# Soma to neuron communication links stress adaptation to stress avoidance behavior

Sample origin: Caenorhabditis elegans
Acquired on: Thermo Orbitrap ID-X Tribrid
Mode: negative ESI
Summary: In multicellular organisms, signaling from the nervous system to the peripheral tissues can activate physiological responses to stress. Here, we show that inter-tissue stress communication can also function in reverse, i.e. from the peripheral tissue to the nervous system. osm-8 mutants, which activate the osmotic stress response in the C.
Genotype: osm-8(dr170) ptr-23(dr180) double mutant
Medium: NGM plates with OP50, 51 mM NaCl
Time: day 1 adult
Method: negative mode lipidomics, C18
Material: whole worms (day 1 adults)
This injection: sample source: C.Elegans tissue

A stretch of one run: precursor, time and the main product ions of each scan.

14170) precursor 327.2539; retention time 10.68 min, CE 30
58.4940:130 59.0141:373 109.9988:129 327.2567:999

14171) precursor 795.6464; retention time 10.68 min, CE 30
168.0430:256 721.6107:191 722.6171:999

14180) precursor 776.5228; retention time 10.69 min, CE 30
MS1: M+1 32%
87.7414:600 241.2183:651 267.2367:999 289.2273:545

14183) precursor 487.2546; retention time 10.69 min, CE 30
53.0104:426 59.0139:999 113.0609:407 204.1664:414 361.3680:400

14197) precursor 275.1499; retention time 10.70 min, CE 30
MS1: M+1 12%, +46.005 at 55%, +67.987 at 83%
59.0139:931 87.0087:363 109.0127:286 143.0720:602 275.1517:999

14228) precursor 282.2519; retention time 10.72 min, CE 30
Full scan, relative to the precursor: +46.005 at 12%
99.0446:64 183.8432:67 246.9732:63 282.2524:999

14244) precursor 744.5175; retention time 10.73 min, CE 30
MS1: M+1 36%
148.8247:49 169.1958:49 241.2161:111 253.2196:62 254.2197:62 255.2326:296 267.2335:582 268.2372:65 269.2491:200 281.2487:999 282.2524:230 283.2586:85 286.1966:51 295.2670:87 417.0820:48 503.6759:48 744.5134:428

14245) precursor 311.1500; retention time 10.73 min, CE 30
127.8494:431 223.2070:948 267.1978:648 267.2326:621 311.1521:999

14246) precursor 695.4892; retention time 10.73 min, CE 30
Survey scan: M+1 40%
76.8288:919 79.2051:779 109.2860:797 316.0095:999

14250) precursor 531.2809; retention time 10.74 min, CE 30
59.0138:999 61.4794:520 64.6294:553 108.2918:494 120.3300:465 123.0419:430 138.1940:520

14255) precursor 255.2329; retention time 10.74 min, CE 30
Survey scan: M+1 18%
87.0084:7 255.2326:999

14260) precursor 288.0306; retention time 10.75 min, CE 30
59.0138:999 62.8993:20 70.9103:20 185.9637:67 203.9733:146 227.9727:162 228.9802:43

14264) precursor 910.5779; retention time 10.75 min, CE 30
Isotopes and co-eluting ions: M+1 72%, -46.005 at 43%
116.9576:69 141.0167:999 298.2121:64 815.0526:80

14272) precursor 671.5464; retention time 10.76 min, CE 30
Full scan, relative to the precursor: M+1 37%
283.1642:808 308.7037:999 500.3163:841 533.4716:777

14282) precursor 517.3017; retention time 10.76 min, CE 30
59.0138:999 99.0450:708 113.0607:530 140.1438:372 209.0073:345

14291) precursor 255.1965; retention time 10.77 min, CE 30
87.0083:67 255.1966:999

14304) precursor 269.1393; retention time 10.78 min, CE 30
123.9504:999

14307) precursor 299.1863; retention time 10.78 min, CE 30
59.0139:984 87.0088:513 217.0024:457 278.2802:365 299.1894:999

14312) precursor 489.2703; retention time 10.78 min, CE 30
57.0346:429 59.0140:999 87.0094:559 97.0665:590 474.4331:398 489.2741:520

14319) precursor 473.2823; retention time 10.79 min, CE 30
59.0138:420 106.6493:70 110.5510:75 115.2848:95 411.1912:83 473.2833:999

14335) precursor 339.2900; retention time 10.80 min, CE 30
64.5559:84 67.5900:60 76.2372:61 85.5998:62 130.7241:59 265.9191:63 296.5315:63 339.2865:999

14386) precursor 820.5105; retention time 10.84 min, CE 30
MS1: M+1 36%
178.8880:116 208.2412:139 253.2163:248 254.2216:184 274.0872:122 277.2177:999 281.2497:599 282.2544:175 305.2492:562 306.2533:436 617.0344:126 738.5102:233 745.5360:178

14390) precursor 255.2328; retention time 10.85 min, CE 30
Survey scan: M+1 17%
87.0087:7 255.2325:999

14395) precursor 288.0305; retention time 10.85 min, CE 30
59.0138:999 179.8801:22 185.9623:32 203.9719:118 227.1137:21 227.9724:137 228.9814:66

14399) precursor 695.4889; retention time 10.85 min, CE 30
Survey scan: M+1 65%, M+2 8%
101.6938:772 134.9713:765 198.3890:813 211.4001:803 211.9398:999 218.0823:815

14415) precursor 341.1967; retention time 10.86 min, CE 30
55.9508:634 59.0138:999 60.8871:643 87.0087:542 97.0999:509 341.1932:769

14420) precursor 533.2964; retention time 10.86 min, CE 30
97.0656:887 99.0455:999 113.0614:879 213.1867:888 217.2111:807 221.1630:882 237.2350:823 469.9467:923

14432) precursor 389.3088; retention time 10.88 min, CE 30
57.0346:48 59.0138:999 87.0086:53 230.1978:52

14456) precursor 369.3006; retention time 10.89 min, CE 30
59.0138:999 65.7403:525 132.9886:430

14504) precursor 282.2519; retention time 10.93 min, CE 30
50.1313:79 282.2525:999

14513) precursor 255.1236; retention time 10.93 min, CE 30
87.0081:503 255.1234:999

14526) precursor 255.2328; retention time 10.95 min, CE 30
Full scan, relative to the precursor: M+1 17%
87.0086:8 255.2323:999

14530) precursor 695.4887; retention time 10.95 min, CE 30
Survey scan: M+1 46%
89.9929:754 159.9535:866 161.8150:968 655.0865:919 667.0409:999

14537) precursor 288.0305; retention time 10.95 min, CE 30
59.0138:999 185.9643:26 203.9731:140 227.9735:158 228.9804:40

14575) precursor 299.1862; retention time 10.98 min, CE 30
58.0406:316 59.0140:908 59.9342:291 87.0087:739 113.0607:382 153.8332:298 217.0022:385 255.1222:348 299.1889:999

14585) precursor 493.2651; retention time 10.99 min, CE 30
59.0139:999 97.0669:608 204.9354:422 261.0208:455 342.0348:462

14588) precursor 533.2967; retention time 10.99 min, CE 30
59.0140:999 61.9890:415 87.0085:543 97.0659:674 312.1990:451 428.4332:486

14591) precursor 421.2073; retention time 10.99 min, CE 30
59.0139:999 85.1001:485 113.0611:469 391.2131:547

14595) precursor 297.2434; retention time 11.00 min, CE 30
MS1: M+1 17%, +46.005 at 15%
87.0089:42 297.2431:999

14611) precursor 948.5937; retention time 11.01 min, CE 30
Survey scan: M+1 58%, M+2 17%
116.3077:51 141.0168:999 207.4682:60 303.2322:101 474.4672:54

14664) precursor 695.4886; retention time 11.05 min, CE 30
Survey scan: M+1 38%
73.2521:999 76.3796:825 104.2633:905 108.6270:911 111.7438:862 185.3456:846 482.4666:879 631.9313:901

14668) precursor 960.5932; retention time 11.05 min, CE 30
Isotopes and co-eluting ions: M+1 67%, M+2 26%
121.9059:26 141.0168:999 299.1532:36 619.5732:34

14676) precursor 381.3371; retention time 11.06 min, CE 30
302.9606:143 333.7862:137 381.3405:999

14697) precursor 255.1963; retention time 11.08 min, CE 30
110.1137:50 255.1969:999

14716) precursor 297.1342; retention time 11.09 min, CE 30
239.9621:999

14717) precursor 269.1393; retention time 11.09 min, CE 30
99.9068:999

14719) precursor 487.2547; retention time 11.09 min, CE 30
59.0139:999 69.9924:287 84.0514:287 87.0089:337 343.8561:280

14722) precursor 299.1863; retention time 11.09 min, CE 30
59.0139:831 81.0349:353 83.0502:281 87.0091:549 97.0660:327 108.9445:302 217.0011:353 299.1888:999

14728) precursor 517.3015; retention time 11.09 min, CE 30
59.0138:999 68.0539:579 89.1115:551 113.0611:622 240.9738:495 252.8020:496

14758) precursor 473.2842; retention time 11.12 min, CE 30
59.0136:322 87.0091:85 172.9559:62 473.2827:999

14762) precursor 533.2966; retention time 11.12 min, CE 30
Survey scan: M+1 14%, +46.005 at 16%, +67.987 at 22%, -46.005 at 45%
59.0138:999 97.0661:415 139.9032:463 475.1218:414

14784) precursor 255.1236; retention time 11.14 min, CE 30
87.0090:391 255.1235:999

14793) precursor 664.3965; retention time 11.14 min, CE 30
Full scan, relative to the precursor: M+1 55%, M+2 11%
71.9143:20 173.2047:24 221.1561:33 228.2050:32 256.2348:28 267.9084:26 359.1848:999 360.1903:102 391.1748:41 563.3344:91

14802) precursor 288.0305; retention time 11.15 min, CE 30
59.0138:999 160.9031:21 185.9636:51 203.9733:110 227.9728:149 228.9832:48

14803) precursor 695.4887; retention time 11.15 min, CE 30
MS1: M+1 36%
83.6299:983 87.9308:943 114.2083:999 163.2019:985 297.5703:977 329.1447:892 404.5494:910

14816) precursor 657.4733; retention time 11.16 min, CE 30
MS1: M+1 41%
167.1485:926 218.1626:901 222.9212:999 234.9846:973

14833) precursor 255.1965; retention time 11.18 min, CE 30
113.0613:71 255.1971:999

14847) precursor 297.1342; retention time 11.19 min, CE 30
59.0140:999

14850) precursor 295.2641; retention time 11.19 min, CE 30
256.7281:115 295.2654:999

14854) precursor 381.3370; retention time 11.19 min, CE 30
117.9843:148 160.1979:184 229.8038:151 259.2589:135 381.3408:999

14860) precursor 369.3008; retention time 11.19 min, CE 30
59.0138:999 87.0090:881 90.0295:519 144.9399:538 232.1376:507

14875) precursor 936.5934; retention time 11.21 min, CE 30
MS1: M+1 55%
131.7966:39 141.0169:999 172.4584:39 188.0281:39 305.2498:58

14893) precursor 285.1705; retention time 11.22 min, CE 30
59.0140:999 87.0089:647 285.1732:722

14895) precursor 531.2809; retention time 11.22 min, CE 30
59.0139:999 140.1446:372 349.4330:326

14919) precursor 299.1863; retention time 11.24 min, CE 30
59.0138:515 66.0378:232 87.0089:532 200.8623:243 239.1598:272 288.1256:217 296.8754:232 299.1886:999

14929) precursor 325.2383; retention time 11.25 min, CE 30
166.0043:213 325.2388:999

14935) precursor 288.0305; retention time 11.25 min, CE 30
59.0138:999 73.0038:24 185.9628:43 203.9733:133 227.9731:136 228.9807:35

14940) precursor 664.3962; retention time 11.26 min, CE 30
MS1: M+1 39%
74.3051:122 85.0660:155 105.4266:130 189.4503:143 339.4294:128 359.1837:999 391.1771:171

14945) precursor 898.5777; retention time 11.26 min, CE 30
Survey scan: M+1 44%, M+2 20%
127.2982:91 141.0169:999 256.0924:93 502.5036:92

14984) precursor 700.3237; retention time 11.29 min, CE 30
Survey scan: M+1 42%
99.3471:226 150.8433:190 230.4070:207 265.2176:999 267.2348:235

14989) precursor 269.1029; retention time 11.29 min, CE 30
225.1462:999

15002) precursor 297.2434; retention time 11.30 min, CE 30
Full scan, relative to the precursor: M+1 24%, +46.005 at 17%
215.0916:42 297.2434:999

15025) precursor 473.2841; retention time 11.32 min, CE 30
59.0139:301 97.0661:96 364.8517:76 473.2818:999

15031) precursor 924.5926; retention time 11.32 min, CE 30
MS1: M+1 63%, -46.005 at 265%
138.1702:47 141.0169:999 460.5111:56 461.5480:45 631.1771:53 710.7468:51
